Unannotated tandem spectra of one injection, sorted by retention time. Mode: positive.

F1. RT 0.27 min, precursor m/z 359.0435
62.982 9.4
132.003 8.7
134.019 4.6
138.052 4.7
146.019 4.4
199.990 18.9
204.024 14.3
255.032 8.3
257.048 7.8
269.048 54.5
287.058 16.9
301.038 13.6
315.053 5.2
359.043 100.0

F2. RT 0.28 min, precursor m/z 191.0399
58.065 0.7
62.982 5.2
80.948 1.3
173.030 22.9
191.040 100.0

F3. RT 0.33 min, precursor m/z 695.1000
80.948 7.9
82.086 6.3
204.025 15.8
210.890 6.7
269.048 28.4
287.060 8.8
315.078 10.6
337.061 91.0
359.044 100.0
403.007 24.5
420.051 7.3

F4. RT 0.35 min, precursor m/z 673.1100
99.934 2.3
199.991 8.2
203.076 4.4
204.024 8.9
247.065 2.7
279.054 2.1
282.236 2.2
307.920 2.2
315.079 62.2
315.114 3.1
337.062 100.0
359.048 3.1
381.025 32.6
511.180 2.5

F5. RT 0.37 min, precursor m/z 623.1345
56.965 3.2
199.075 4.7
217.087 1.1
225.055 17.2
231.065 2.2
243.065 21.3
261.075 4.4
269.044 11.0
287.054 45.5
288.058 2.2
305.065 17.0
331.044 100.0
332.047 7.0
349.057 5.2

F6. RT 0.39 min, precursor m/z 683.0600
97.017 5.5
185.918 5.6
199.148 5.0
260.204 5.3
296.364 5.4
315.079 100.0
316.083 25.2
342.353 6.3
390.983 12.2
408.982 9.5

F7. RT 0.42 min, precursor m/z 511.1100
57.950 4.8
75.050 4.4
89.046 4.5
100.881 4.7
225.054 12.1
243.065 18.4
269.044 8.2
287.055 54.8
305.064 11.7
331.044 100.0
412.971 5.8

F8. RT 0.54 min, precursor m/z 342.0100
58.066 49.8
77.991 41.6
99.092 100.0
112.099 52.8
117.935 49.3
150.091 49.8
155.147 51.0
178.087 94.1
298.025 60.5

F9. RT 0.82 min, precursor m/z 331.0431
56.965 46.5
125.108 7.1
164.023 16.3
199.075 24.0
200.022 6.8
201.054 7.7
225.054 68.4
231.065 7.3
243.065 59.6
261.075 9.5
269.044 36.7
287.054 100.0
305.066 38.9
331.046 48.8

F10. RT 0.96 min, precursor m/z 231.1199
60.084 5.3
78.969 5.9
84.960 11.3
123.947 6.5
192.910 11.4
199.158 7.0
210.923 9.6
231.120 100.0

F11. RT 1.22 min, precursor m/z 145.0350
84.960 19.0
97.008 10.3
102.970 5.6
104.008 1.3
116.966 1.1
118.065 14.8
120.981 1.2
122.019 100.0
145.035 1.2

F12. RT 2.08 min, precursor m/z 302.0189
70.065 32.4
72.937 8.0
90.947 6.6
97.076 4.4
99.092 3.9
99.948 4.2
111.091 3.9
112.099 100.0
114.935 5.9
130.966 5.0
132.946 5.3
182.212 3.8
243.005 6.0
302.019 16.6

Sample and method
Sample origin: Homo sapiens
Acquired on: Q Exactive
Clinical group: healthy baseline
Time: Visit1
Method: C18 positive mode Q Exactive
Material: blood plasma
Extract: methanol-water (4:1)
Sampling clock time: 8:05
Project: ONR Primary - Human-Plasma
MassIVE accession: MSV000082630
